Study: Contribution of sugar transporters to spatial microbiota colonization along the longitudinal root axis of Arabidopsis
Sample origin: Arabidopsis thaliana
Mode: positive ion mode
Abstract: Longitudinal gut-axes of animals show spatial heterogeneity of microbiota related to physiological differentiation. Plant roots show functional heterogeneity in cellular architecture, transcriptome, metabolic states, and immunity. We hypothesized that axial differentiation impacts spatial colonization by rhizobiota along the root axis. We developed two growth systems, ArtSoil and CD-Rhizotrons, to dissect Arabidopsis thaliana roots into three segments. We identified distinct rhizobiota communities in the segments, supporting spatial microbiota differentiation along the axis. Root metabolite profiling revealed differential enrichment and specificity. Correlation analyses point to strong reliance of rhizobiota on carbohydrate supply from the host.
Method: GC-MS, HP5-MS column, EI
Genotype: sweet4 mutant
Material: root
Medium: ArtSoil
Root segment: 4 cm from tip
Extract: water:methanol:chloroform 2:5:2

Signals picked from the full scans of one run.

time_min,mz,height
15.64,125.1,4.6e3
15.64,68.1,4.3e3
15.64,216.1,3.8e3
15.64,182.1,3.1e3
15.64,153.1,2.9e3
15.64,141.0,2.3e3
15.64,158.0,2.1e3
15.64,196.1,1.9e3
15.64,204.1,9.6e3
15.64,169.1,6.1e3
15.64,219.1,4.5e3
15.64,155.1,3.7e3
15.64,231.1,3.7e3
15.64,113.1,3.4e3
15.64,331.1,3.3e3
15.64,161.9,1.8e3
15.64,332.1,1.8e3
15.70,205.1,9.6e3
15.70,359.1,2.6e3
15.70,423.1,1.8e3
15.71,333.1,1.3e4
15.71,292.1,1.2e4
15.71,305.1,1.1e4
15.71,319.1,9.5e3
15.71,307.1,4.0e3
15.71,320.1,3.5e3
15.71,245.0,2.6e3
15.71,433.2,2.4e3
15.71,435.2,2.2e3
15.71,321.1,2.2e3
15.71,277.1,3.2e3
15.71,318.1,2.2e3
15.73,201.1,2.6e3
15.73,234.0,4.7e3
15.74,206.0,2.9e3
15.74,264.0,2.6e3
15.74,220.0,1.8e3
15.74,204.1,6.7e3
15.75,146.1,2.9e3
15.87,200.1,2.7e3
15.87,289.1,4.0e3
15.88,156.0,5.0e3
15.88,354.1,2.8e3
15.93,333.1,6.4e3
15.93,334.1,2.9e3
15.93,292.1,2.5e3
15.94,171.0,7.0e3
15.94,116.0,6.3e3
15.94,173.0,6.2e3
15.94,359.1,1.2e4
15.94,374.2,1.1e4
15.94,101.0,7.8e3
15.94,72.1,5.4e3
15.94,174.0,3.9e3
15.94,187.1,3.9e3
15.94,242.0,2.5e3
15.94,285.0,1.8e3
15.95,188.1,5.1e3
15.95,172.0,4.5e3
15.95,132.0,3.8e3
15.95,99.0,3.1e3
15.95,86.0,2.2e3
16.00,227.1,1.1e4
16.00,257.1,9.3e3
16.00,202.0,7.1e3
16.00,158.0,5.2e3
16.00,232.1,5.0e3
16.00,115.0,4.1e3
16.00,170.0,3.1e3
16.00,156.0,2.8e3
16.00,144.0,2.4e3
16.00,130.0,8.6e3
16.00,186.0,7.1e3
16.00,213.1,4.9e3
16.00,84.0,4.3e3
16.00,102.0,3.6e3
16.00,142.0,3.5e3
16.00,128.0,3.5e3
16.00,228.0,3.4e3
16.00,185.0,3.3e3
16.00,146.0,3.1e3
16.00,216.1,2.7e3
16.00,200.0,2.4e3
16.00,241.0,2.0e3
16.00,214.0,2.0e3
16.00,383.1,1.9e3
16.00,153.0,1.8e3
16.01,141.0,2.4e3
16.01,184.0,2.0e3
16.02,290.1,2.0e3
16.02,187.0,5.8e3
16.02,439.2,3.1e3
16.03,437.2,1.3e4
16.05,308.1,1.6e4
16.05,146.1,5.4e3
16.05,309.1,6.0e3
16.05,292.1,2.3e3
16.05,310.1,2.1e3
16.05,438.2,5.2e3
16.07,106.0,3.0e3
